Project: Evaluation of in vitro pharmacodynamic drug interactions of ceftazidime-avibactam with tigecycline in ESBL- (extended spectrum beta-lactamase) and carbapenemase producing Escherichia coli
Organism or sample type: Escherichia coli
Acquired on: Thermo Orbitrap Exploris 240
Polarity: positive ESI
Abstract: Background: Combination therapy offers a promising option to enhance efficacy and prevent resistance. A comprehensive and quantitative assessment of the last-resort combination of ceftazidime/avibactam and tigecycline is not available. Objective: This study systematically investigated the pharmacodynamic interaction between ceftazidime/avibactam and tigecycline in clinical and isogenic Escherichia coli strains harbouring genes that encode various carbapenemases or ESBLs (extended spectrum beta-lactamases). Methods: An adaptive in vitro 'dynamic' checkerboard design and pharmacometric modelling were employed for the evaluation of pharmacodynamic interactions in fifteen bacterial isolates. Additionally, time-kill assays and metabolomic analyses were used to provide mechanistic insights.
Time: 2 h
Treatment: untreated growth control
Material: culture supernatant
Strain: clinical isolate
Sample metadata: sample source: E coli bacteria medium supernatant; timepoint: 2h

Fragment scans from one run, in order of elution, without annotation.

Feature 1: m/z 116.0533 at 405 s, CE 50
70.0650	100

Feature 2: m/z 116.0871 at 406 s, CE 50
70.0650	100

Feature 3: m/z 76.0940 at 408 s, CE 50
59.0675	100
76.0940	81
60.0673	16
58.0652	5
71.6024	3

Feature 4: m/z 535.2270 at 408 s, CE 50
535.2266	100
464.1939	23
458.0105	9
517.9703	8
95.0642	8

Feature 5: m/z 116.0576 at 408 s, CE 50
70.0650	100

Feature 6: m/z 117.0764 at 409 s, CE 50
71.0683	100
70.0650	29
117.0741	23

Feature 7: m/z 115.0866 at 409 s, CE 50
70.0650	100

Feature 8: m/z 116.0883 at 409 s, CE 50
70.0650	100

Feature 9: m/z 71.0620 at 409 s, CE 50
55.0541	100
44.0575	73
69.0526	60
42.0419	41

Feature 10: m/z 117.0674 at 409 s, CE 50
71.0683	100
70.0650	30

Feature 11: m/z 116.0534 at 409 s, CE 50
70.0650	100

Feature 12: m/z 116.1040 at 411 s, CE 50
70.0650	100
